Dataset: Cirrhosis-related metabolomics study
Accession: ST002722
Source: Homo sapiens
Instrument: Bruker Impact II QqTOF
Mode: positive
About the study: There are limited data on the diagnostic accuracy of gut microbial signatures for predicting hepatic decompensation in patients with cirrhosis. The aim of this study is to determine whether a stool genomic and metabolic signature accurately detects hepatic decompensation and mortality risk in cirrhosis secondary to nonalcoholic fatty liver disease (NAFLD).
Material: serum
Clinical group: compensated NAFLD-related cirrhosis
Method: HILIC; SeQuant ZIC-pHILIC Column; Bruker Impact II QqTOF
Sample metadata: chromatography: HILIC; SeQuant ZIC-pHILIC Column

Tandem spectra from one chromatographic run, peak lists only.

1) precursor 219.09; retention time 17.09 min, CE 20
98.98 -- 61, 219.09 -- 100

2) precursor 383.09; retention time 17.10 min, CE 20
219.09 -- 100

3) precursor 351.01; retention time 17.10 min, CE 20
105.00 -- 100, 106.00 -- 2, 175.13 -- 6, 187.00 -- 36, 219.09 -- 3,
269.00 -- 32

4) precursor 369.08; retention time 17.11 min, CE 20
197.11 -- 100, 219.09 -- 71

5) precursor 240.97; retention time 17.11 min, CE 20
90.98 -- 83, 105.00 -- 100

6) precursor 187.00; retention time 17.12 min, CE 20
105.00 -- 100, 106.00 -- 3

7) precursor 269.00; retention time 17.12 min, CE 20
105.00 -- 100, 106.00 -- 3, 187.00 -- 10

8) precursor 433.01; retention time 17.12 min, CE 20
105.00 -- 100, 106.00 -- 2, 187.00 -- 60, 188.00 -- 3, 219.09 -- 3,
269.01 -- 79, 270.01 -- 6, 351.01 -- 3

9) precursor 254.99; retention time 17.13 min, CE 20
90.98 -- 26, 105.00 -- 100, 106.00 -- 4, 172.98 -- 4, 187.00 -- 5

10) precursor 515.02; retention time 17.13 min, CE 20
105.00 -- 29, 187.00 -- 55, 188.01 -- 2, 219.09 -- 2, 269.01 -- 100,
270.01 -- 7, 351.01 -- 16, 433.01 -- 38, 434.02 -- 6, 515.02 -- 6

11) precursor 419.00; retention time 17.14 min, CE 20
90.98 -- 10, 105.00 -- 100, 172.99 -- 14, 187.00 -- 53, 254.99 -- 35,
255.99 -- 3, 269.01 -- 42

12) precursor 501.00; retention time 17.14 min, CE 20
90.98 -- 6, 105.00 -- 57, 172.99 -- 13, 187.00 -- 83, 254.99 -- 50,
269.00 -- 100, 270.01 -- 6, 336.99 -- 8, 351.01 -- 7, 419.00 -- 38,
433.01 -- 16, 501.00 -- 7

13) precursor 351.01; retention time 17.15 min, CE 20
105.00 -- 100, 106.00 -- 3, 187.00 -- 39, 269.00 -- 26

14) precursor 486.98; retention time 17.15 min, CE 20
105.00 -- 80, 172.99 -- 39, 187.00 -- 78, 254.99 -- 100, 269.00 -- 95,
404.98 -- 24, 419.00 -- 33

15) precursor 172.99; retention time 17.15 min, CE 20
70.07 -- 100, 71.05 -- 3, 72.08 -- 7, 90.98 -- 5, 105.00 -- 6,
112.09 -- 3, 116.08 -- 32, 130.10 -- 13, 158.10 -- 6

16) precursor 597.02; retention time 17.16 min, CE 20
105.00 -- 11, 187.00 -- 26, 269.00 -- 100, 270.01 -- 6, 351.01 -- 6,
433.01 -- 47, 434.02 -- 5, 515.02 -- 27, 516.02 -- 4, 597.02 -- 4

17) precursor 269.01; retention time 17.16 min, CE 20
105.00 -- 100, 187.00 -- 9

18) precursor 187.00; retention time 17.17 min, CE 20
105.00 -- 100, 106.00 -- 4

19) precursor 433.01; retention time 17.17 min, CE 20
105.00 -- 100, 106.00 -- 2, 187.00 -- 64, 188.00 -- 3, 269.01 -- 85,
270.01 -- 7, 351.01 -- 2

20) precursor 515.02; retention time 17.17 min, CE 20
105.00 -- 35, 187.00 -- 55, 188.01 -- 2, 269.00 -- 100, 270.01 -- 7,
351.01 -- 14, 433.01 -- 40, 434.01 -- 5, 515.02 -- 6

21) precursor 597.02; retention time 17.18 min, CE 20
105.00 -- 11, 187.00 -- 23, 269.01 -- 100, 270.01 -- 8, 351.01 -- 6,
433.01 -- 51, 434.02 -- 5, 515.02 -- 36, 516.02 -- 5, 597.02 -- 5

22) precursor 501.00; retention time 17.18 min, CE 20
90.98 -- 5, 105.00 -- 55, 172.99 -- 16, 187.00 -- 71, 254.99 -- 42,
255.99 -- 3, 269.01 -- 100, 270.01 -- 10, 336.99 -- 8, 351.01 -- 11,
419.00 -- 35, 433.01 -- 21, 501.00 -- 7

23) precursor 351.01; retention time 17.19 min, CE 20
105.00 -- 100, 106.00 -- 2, 187.00 -- 37, 269.01 -- 25

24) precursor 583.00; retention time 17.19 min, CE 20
105.00 -- 18, 172.99 -- 5, 187.00 -- 33, 254.99 -- 29, 269.01 -- 100,
270.01 -- 6, 351.01 -- 5, 419.00 -- 28, 420.00 -- 3, 433.01 -- 30,
434.02 -- 5, 501.00 -- 30, 502.00 -- 4, 515.01 -- 12, 583.01 -- 4

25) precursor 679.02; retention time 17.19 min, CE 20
105.00 -- 4, 187.00 -- 11, 269.01 -- 100, 270.01 -- 8, 351.01 -- 19,
433.01 -- 59, 434.02 -- 7, 515.02 -- 95, 516.02 -- 13, 517.02 -- 4,
597.02 -- 9, 598.02 -- 2, 679.02 -- 22

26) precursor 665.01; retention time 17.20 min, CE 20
105.00 -- 7, 187.00 -- 14, 254.99 -- 24, 269.01 -- 100, 270.01 -- 8,
336.99 -- 5, 351.01 -- 18, 419.00 -- 26, 433.01 -- 30, 501.00 -- 61,
502.00 -- 6, 515.02 -- 40, 516.02 -- 6, 583.00 -- 10, 597.02 -- 5,
665.01 -- 24

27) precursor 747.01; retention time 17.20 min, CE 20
187.00 -- 9, 254.99 -- 16, 269.01 -- 100, 351.01 -- 21, 419.00 -- 36,
433.01 -- 89, 434.02 -- 11, 501.00 -- 41, 515.02 -- 64, 583.01 -- 46,
597.02 -- 25, 665.01 -- 19, 679.03 -- 9, 747.01 -- 28

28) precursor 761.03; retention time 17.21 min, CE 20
187.00 -- 7, 269.01 -- 89, 270.01 -- 5, 351.01 -- 17, 433.01 -- 100,
434.02 -- 11, 515.02 -- 81, 516.02 -- 14, 597.02 -- 69, 598.02 -- 11,
679.02 -- 21, 761.02 -- 27

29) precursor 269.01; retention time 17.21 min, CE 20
105.00 -- 100, 106.00 -- 4, 187.00 -- 18

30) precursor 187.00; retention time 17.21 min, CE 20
105.00 -- 100, 106.00 -- 3

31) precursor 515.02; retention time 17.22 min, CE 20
105.00 -- 43, 187.00 -- 66, 188.00 -- 3, 269.00 -- 100, 270.01 -- 8,
351.01 -- 17, 433.01 -- 43, 434.02 -- 5, 515.02 -- 7

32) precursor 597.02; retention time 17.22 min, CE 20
105.00 -- 13, 187.00 -- 27, 269.01 -- 100, 270.01 -- 7, 351.01 -- 6,
433.01 -- 52, 434.02 -- 7, 515.02 -- 30, 516.02 -- 4, 597.02 -- 5

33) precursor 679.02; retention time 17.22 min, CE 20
105.00 -- 6, 187.00 -- 7, 269.00 -- 100, 270.01 -- 8, 351.01 -- 19,
352.01 -- 2, 433.01 -- 60, 434.02 -- 8, 515.02 -- 95, 516.02 -- 13,
517.02 -- 3, 597.02 -- 11, 679.03 -- 21

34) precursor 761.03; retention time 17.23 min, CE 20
105.00 -- 3, 187.00 -- 5, 269.00 -- 78, 270.01 -- 5, 351.01 -- 20,
433.01 -- 100, 434.02 -- 11, 515.02 -- 75, 516.02 -- 13, 597.02 -- 65,
598.02 -- 11, 599.02 -- 3, 679.03 -- 16, 680.03 -- 4, 761.03 -- 28

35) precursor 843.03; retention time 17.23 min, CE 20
269.00 -- 20, 351.01 -- 11, 433.01 -- 51, 434.01 -- 7, 515.01 -- 100,
516.02 -- 14, 517.02 -- 4, 597.02 -- 18, 679.02 -- 38, 680.03 -- 6,
761.03 -- 8, 843.03 -- 44

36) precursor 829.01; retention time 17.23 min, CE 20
187.00 -- 13, 254.99 -- 12, 269.00 -- 43, 351.01 -- 20, 419.00 -- 34,
433.01 -- 76, 434.01 -- 14, 501.00 -- 72, 502.00 -- 12, 515.02 -- 100,
516.02 -- 15, 583.01 -- 12, 597.02 -- 19, 665.01 -- 40, 679.02 -- 22,
747.01 -- 16, 829.02 -- 57

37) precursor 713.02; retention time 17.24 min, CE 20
105.00 -- 10, 187.00 -- 14, 254.99 -- 15, 269.01 -- 100, 270.01 -- 7,
351.01 -- 16, 419.00 -- 19, 433.01 -- 67, 434.02 -- 11, 501.00 -- 23,
515.02 -- 66, 516.02 -- 12, 583.00 -- 8, 597.02 -- 10, 665.01 -- 9

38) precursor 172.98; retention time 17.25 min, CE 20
70.07 -- 100, 72.08 -- 5, 90.98 -- 20, 105.00 -- 18, 116.08 -- 32,
130.10 -- 11, 158.10 -- 5

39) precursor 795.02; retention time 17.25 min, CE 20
187.00 -- 14, 269.00 -- 83, 351.01 -- 13, 433.01 -- 72, 434.01 -- 12,
501.00 -- 34, 515.01 -- 100, 516.02 -- 17, 583.00 -- 19, 597.02 -- 37,
665.00 -- 16, 679.02 -- 21, 747.01 -- 16, 761.03 -- 21

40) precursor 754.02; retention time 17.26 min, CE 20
187.00 -- 21, 254.99 -- 11, 269.00 -- 100, 270.01 -- 8, 351.01 -- 12,
419.00 -- 16, 433.01 -- 76, 434.02 -- 13, 501.00 -- 34, 515.02 -- 90,
516.02 -- 9, 583.00 -- 9, 597.02 -- 25, 665.01 -- 10, 679.02 -- 17

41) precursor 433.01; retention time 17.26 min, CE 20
105.00 -- 100, 187.00 -- 62, 188.00 -- 3, 269.00 -- 73, 270.01 -- 4

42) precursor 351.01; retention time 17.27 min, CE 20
105.00 -- 100, 106.00 -- 2, 187.00 -- 37, 269.01 -- 23

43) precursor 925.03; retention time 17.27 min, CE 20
269.00 -- 17, 433.01 -- 52, 515.02 -- 100, 516.02 -- 17, 597.02 -- 60,
598.02 -- 8, 679.02 -- 37, 680.03 -- 8, 761.03 -- 30, 843.03 -- 27,
844.04 -- 9, 925.03 -- 43

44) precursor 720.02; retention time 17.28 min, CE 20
187.00 -- 16, 269.00 -- 100, 270.01 -- 9, 351.01 -- 13, 433.01 -- 78,
434.02 -- 12, 515.02 -- 80, 516.02 -- 12, 597.02 -- 23, 598.02 -- 5,
679.02 -- 17, 680.03 -- 5

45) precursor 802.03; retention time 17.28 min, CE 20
187.00 -- 12, 269.00 -- 64, 351.01 -- 14, 433.01 -- 91, 434.02 -- 10,
515.02 -- 100, 516.02 -- 21, 597.02 -- 41, 598.02 -- 10, 679.02 -- 27,
761.03 -- 18

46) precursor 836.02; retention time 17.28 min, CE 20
269.00 -- 80, 351.01 -- 10, 419.00 -- 18, 433.01 -- 86, 501.00 -- 34,
515.02 -- 100, 516.02 -- 17, 583.00 -- 14, 597.02 -- 33, 665.01 -- 17,
679.02 -- 25, 747.02 -- 11, 761.03 -- 15, 829.01 -- 15

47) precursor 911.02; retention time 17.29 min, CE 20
269.01 -- 33, 419.00 -- 30, 433.01 -- 86, 501.00 -- 54, 515.02 -- 100,
516.02 -- 23, 583.00 -- 45, 597.02 -- 44, 665.01 -- 37, 679.03 -- 28,
747.01 -- 34, 829.01 -- 30, 911.02 -- 48

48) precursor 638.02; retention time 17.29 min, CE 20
105.00 -- 16, 187.00 -- 24, 269.00 -- 100, 270.01 -- 6, 271.01 -- 2,
351.01 -- 13, 433.01 -- 55, 434.02 -- 6, 515.02 -- 55, 516.02 -- 8,
517.02 -- 3, 597.02 -- 14, 598.02 -- 3

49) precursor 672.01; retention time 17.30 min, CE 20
105.00 -- 13, 187.00 -- 21, 254.99 -- 13, 269.00 -- 100, 270.01 -- 6,
351.01 -- 17, 419.00 -- 14, 433.01 -- 63, 434.01 -- 7, 501.00 -- 18,
502.00 -- 4, 515.02 -- 47, 516.02 -- 10, 583.00 -- 7, 597.02 -- 8,
665.01 -- 6

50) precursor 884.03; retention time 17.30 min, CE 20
269.00 -- 37, 433.01 -- 66, 434.02 -- 9, 515.02 -- 100, 516.02 -- 16,
597.02 -- 47, 679.02 -- 36, 761.03 -- 25, 843.03 -- 24

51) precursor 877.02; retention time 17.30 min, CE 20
269.00 -- 53, 351.01 -- 14, 419.00 -- 17, 433.01 -- 65, 501.00 -- 36,
515.02 -- 100, 516.02 -- 25, 583.01 -- 14, 597.02 -- 33, 598.03 -- 13,
665.00 -- 14, 679.02 -- 30, 747.02 -- 18, 761.02 -- 22, 829.01 -- 18,
843.03 -- 15

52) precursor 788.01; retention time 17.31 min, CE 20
269.00 -- 100, 351.01 -- 23, 419.00 -- 26, 433.01 -- 77, 501.00 -- 44,
515.02 -- 95, 516.02 -- 20, 597.02 -- 32, 679.03 -- 22

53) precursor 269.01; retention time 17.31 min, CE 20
105.00 -- 100, 106.00 -- 2, 187.00 -- 10

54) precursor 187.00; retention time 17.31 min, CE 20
105.00 -- 100, 106.00 -- 3

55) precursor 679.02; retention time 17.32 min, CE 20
105.00 -- 7, 187.00 -- 12, 269.00 -- 100, 270.01 -- 7, 351.01 -- 17,
433.01 -- 59, 434.02 -- 7, 515.02 -- 94, 516.02 -- 14, 517.02 -- 3,
597.02 -- 12, 598.02 -- 2, 679.02 -- 21

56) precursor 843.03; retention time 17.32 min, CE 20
269.01 -- 22, 270.01 -- 3, 351.01 -- 9, 433.01 -- 50, 434.02 -- 6,
515.02 -- 100, 516.02 -- 14, 517.02 -- 3, 597.02 -- 19, 598.02 -- 3,
679.02 -- 40, 680.03 -- 7, 761.03 -- 11, 762.03 -- 3, 843.03 -- 38

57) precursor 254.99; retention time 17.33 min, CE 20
90.98 -- 23, 105.00 -- 100, 106.00 -- 3, 172.99 -- 4, 187.00 -- 4

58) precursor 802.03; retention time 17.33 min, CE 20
105.00 -- 6, 187.00 -- 8, 269.01 -- 66, 270.01 -- 6, 351.01 -- 17,
433.01 -- 100, 434.02 -- 10, 515.02 -- 97, 516.02 -- 17, 517.02 -- 5,
597.02 -- 44, 598.02 -- 8, 679.02 -- 29, 761.02 -- 18

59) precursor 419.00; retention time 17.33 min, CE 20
90.98 -- 10, 105.00 -- 100, 106.00 -- 2, 172.99 -- 11, 187.00 -- 46,
254.99 -- 31, 269.01 -- 40, 270.01 -- 3

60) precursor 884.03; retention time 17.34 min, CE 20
269.00 -- 35, 351.01 -- 8, 433.01 -- 55, 434.02 -- 6, 515.02 -- 100,
516.02 -- 13, 597.02 -- 39, 679.02 -- 30, 680.02 -- 8, 761.03 -- 24,
843.04 -- 22, 844.04 -- 7

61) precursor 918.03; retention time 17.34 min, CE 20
269.00 -- 40, 419.00 -- 12, 433.01 -- 69, 501.00 -- 27, 515.01 -- 100,
516.02 -- 15, 583.00 -- 15, 597.02 -- 50, 665.01 -- 14, 679.02 -- 40,
761.03 -- 27, 829.02 -- 19, 843.03 -- 32, 911.02 -- 13

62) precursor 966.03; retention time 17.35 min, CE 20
269.01 -- 31, 433.01 -- 59, 515.02 -- 100, 516.02 -- 20, 597.02 -- 46,
679.02 -- 43, 761.02 -- 29, 843.03 -- 38, 844.04 -- 13, 925.03 -- 24

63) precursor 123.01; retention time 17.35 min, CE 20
81.04 -- 100
